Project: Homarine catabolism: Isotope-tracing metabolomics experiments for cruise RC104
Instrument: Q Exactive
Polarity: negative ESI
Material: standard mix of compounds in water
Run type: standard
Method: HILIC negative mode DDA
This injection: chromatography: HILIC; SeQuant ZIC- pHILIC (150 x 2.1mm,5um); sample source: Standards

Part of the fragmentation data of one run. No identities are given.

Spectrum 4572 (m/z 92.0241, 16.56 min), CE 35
50.0024 ... 7,
65.0133 ... 100,
92.0242 ... 73

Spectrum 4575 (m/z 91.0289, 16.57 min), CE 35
50.0024 ... 29,
59.9661 ... 4,
74.9261 ... 3,
74.9896 ... 36,
91.0290 ... 100

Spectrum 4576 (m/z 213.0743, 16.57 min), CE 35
63.9612 ... 9,
64.9691 ... 21,
65.9685 ... 1,
66.9649 ... 1,
92.0494 ... 3,
93.0527 ... 3,
134.0274 ... 1,
136.0428 ... 2,
137.0464 ... 2,
141.0006 ... 4,
142.0043 ... 4,
146.0965 ... 1,
147.1000 ... 7,
148.1123 ... 2,
149.1156 ... 12,
156.0114 ... 1,
157.0154 ... 2,
213.0781 ... 100

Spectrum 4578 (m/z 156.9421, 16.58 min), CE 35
65.0133 ... 4,
74.9926 ... 11,
78.9721 ... 2,
79.9800 ... 2,
90.9702 ... 100,
92.0494 ... 4,
93.0527 ... 22,
115.0291 ... 3,
130.0401 ... 11,
133.9842 ... 2,
156.9432 ... 5

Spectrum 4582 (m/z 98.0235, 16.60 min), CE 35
53.9087 ... 3,
55.9284 ... 2,
66.0086 ... 3,
70.0288 ... 3,
98.0236 ... 100

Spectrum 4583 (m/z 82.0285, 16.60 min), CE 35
56.9057 ... 2,
64.0181 ... 7,
65.9973 ... 8,
66.0086 ... 6,
82.0286 ... 100

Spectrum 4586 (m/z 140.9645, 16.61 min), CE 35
63.9612 ... 6,
74.9926 ... 100

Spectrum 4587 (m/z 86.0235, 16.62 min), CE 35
55.6423 ... 7,
60.0488 ... 6,
60.2969 ... 6,
71.3182 ... 7,
74.5385 ... 7,
86.0236 ... 100

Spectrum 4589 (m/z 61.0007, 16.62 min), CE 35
60.9919 ... 100

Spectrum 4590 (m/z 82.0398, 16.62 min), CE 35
55.0177 ... 4,
64.0181 ... 8,
65.9973 ... 16,
66.0086 ... 10,
66.0687 ... 2,
82.0398 ... 100

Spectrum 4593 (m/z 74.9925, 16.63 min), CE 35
59.9661 ... 1,
74.9926 ... 100

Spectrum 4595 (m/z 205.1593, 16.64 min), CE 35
56.9945 ... 1,
74.9925 ... 1,
76.9900 ... 1,
148.9609 ... 1,
205.1593 ... 100

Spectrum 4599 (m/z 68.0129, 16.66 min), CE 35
50.0024 ... 37,
65.9973 ... 3,
68.0130 ... 100

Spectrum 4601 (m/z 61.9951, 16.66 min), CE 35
60.9919 ... 1,
61.9872 ... 100,
61.9952 ... 32

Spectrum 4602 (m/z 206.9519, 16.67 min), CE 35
74.9926 ... 2,
126.9040 ... 1,
132.9833 ... 7,
133.9842 ... 1,
140.9642 ... 1,
188.9409 ... 1,
206.9519 ... 100

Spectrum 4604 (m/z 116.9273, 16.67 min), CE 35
73.0283 ... 6,
76.9901 ... 1,
90.0086 ... 4,
90.9701 ... 1,
94.9917 ... 1,
99.0076 ... 1,
99.9246 ... 20,
116.9274 ... 100

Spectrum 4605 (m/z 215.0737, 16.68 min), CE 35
64.9691 ... 1,
65.9570 ... 12,
66.9649 ... 22,
74.9927 ... 4,
92.0493 ... 2,
93.0527 ... 3,
132.9834 ... 2,
138.0388 ... 3,
139.0420 ... 2,
142.9963 ... 3,
143.9997 ... 5,
144.0082 ... 4,
147.0999 ... 9,
148.9610 ... 34,
149.1155 ... 13,
149.9620 ... 1,
158.0074 ... 2,
159.0109 ... 3,
171.0193 ... 1,
174.9404 ... 8,
188.9538 ... 4,
192.9511 ... 6,
215.0737 ... 100

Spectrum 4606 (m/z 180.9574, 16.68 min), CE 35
74.9926 ... 100,
75.9934 ... 3,
140.9646 ... 47,
158.9752 ... 18,
180.9574 ... 5

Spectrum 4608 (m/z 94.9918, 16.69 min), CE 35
58.9707 ... 2,
76.9688 ... 48,
94.9918 ... 100

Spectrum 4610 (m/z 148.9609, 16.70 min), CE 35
74.9926 ... 57,
106.0398 ... 2,
148.9610 ... 100

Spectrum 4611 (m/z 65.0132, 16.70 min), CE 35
64.0054 ... 2,
64.9691 ... 1,
65.0133 ... 100

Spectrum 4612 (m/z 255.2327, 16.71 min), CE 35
74.9926 ... 2,
76.9901 ... 1,
94.9919 ... 1,
132.9834 ... 1,
148.9610 ... 2,
172.9763 ... 2,
174.9405 ... 1,
188.9536 ... 1,
214.9329 ... 1,
215.9429 ... 1,
220.0285 ... 1,
220.0409 ... 1,
228.9327 ... 1,
232.9441 ... 1,
236.9079 ... 1,
237.2239 ... 1,
241.9119 ... 1,
241.9229 ... 1,
241.9353 ... 1,
255.2329 ... 100

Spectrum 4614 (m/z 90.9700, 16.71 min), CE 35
50.0024 ... 6,
64.9251 ... 1,
74.9896 ... 11,
90.9702 ... 100

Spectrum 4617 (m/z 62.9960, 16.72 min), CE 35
60.9920 ... 1,
62.9961 ... 100

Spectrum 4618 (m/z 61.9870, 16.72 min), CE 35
60.9919 ... 1,
61.9872 ... 100,
61.9952 ... 33

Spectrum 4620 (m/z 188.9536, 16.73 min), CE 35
65.0133 ... 3,
74.9926 ... 17,
82.0399 ... 2,
90.9702 ... 7,
106.0398 ... 3,
132.9834 ... 7,
147.0666 ... 4,
148.0509 ... 3,
148.9611 ... 100,
174.9405 ... 8,
188.9538 ... 10

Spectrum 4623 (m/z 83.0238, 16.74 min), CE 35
65.0133 ... 1,
65.9973 ... 1,
68.0004 ... 1,
83.0239 ... 100

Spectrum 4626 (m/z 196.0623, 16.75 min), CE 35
65.0133 ... 15,
74.9926 ... 100,
90.9700 ... 47,
94.9508 ... 11,
129.0314 ... 11,
132.9835 ... 26,
140.9647 ... 19,
142.0400 ... 35,
148.0415 ... 11,
156.9081 ... 13,
156.9424 ... 29,
169.0511 ... 55,
196.0621 ... 71

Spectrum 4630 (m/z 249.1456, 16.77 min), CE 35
60.9919 ... 100,
74.9926 ... 38,
76.9901 ... 13,
128.0704 ... 60,
148.9606 ... 9,
187.1443 ... 12,
208.9496 ... 32,
210.9735 ... 9,
222.0776 ... 15,
222.9294 ... 47,
226.9523 ... 18,
240.9090 ... 10,
249.1486 ... 12

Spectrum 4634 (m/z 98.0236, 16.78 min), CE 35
51.9696 ... 3,
75.0194 ... 3,
75.0508 ... 3,
79.1005 ... 2,
98.0236 ... 100

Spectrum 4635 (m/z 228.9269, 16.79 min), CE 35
56.9945 ... 6,
60.0115 ... 5,
63.0141 ... 5,
74.9926 ... 40,
75.9334 ... 5,
87.1078 ... 5,
110.9224 ... 6,
157.0156 ... 8,
182.9573 ... 5,
188.9388 ... 27,
206.7568 ... 5,
206.9501 ... 16,
210.9387 ... 9,
226.9517 ... 6,
228.9276 ... 100

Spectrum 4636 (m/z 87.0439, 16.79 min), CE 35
77.9489 ... 5,
77.9929 ... 5,
87.0439 ... 100

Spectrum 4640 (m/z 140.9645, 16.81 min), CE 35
63.9613 ... 4,
74.9926 ... 100

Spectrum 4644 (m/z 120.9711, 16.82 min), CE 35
94.9919 ... 100,
120.9712 ... 32

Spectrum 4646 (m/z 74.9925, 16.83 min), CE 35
59.9661 ... 1,
74.9926 ... 100

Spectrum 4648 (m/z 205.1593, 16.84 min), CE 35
56.9946 ... 1,
74.9927 ... 2,
148.9611 ... 1,
189.1281 ... 1,
205.1594 ... 100

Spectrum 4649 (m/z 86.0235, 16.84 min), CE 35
60.7642 ... 7,
62.6156 ... 5,
70.7748 ... 6,
74.5454 ... 7,
74.5605 ... 6,
77.4203 ... 6,
77.8960 ... 7,
81.4442 ... 6,
86.0235 ... 100

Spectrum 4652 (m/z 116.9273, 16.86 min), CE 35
73.0283 ... 6,
76.9903 ... 1,
90.0085 ... 4,
90.0167 ... 1,
90.9701 ... 1,
94.9918 ... 1,
99.0075 ... 1,
99.9246 ... 20,
100.9249 ... 1,
116.9274 ... 100

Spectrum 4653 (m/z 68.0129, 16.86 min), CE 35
50.0024 ... 36,
65.9973 ... 3,
68.0130 ... 100

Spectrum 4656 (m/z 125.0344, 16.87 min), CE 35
65.9974 ... 27,
67.0290 ... 48,
125.0345 ... 100

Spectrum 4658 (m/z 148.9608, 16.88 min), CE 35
74.9926 ... 55,
75.9933 ... 2,
106.0398 ... 3,
148.9610 ... 100

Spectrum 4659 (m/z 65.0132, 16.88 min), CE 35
64.0055 ... 2,
64.9690 ... 1,
65.0133 ... 100

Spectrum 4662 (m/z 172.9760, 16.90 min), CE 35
65.0133 ... 3,
74.9926 ... 27,
81.0444 ... 2,
90.9702 ... 16,
91.0290 ... 3,
94.9795 ... 3,
119.0241 ... 3,
132.0558 ... 7,
132.9834 ... 59,
146.0352 ... 4,
154.9590 ... 100,
172.9762 ... 46

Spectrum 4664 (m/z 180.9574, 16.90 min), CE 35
74.9926 ... 100,
140.9646 ... 43,
158.9754 ... 16,
180.9572 ... 4

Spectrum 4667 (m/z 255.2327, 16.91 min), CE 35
74.9926 ... 2,
76.9902 ... 1,
94.9917 ... 1,
132.9833 ... 1,
148.9610 ... 2,
172.9760 ... 2,
174.9402 ... 1,
188.9539 ... 2,
192.9514 ... 1,
214.9333 ... 2,
228.9330 ... 1,
236.9087 ... 1,
241.9111 ... 2,
241.9233 ... 2,
242.9225 ... 1,
255.2329 ... 100

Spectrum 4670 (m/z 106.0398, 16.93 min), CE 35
64.0181 ... 12,
65.0133 ... 16,
79.0289 ... 1,
102.9219 ... 1,
106.0399 ... 100

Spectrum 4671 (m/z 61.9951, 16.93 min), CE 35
61.9872 ... 100,
61.9952 ... 32

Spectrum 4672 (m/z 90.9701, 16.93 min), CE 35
50.0024 ... 6,
59.9660 ... 1,
64.0181 ... 1,
74.9896 ... 9,
90.9702 ... 100

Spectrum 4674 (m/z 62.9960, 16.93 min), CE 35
62.9961 ... 100

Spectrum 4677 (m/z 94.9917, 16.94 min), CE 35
58.9707 ... 3,
76.9688 ... 46,
94.9918 ... 100

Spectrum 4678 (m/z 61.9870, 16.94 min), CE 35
60.9919 ... 1,
61.9872 ... 100,
61.9952 ... 32
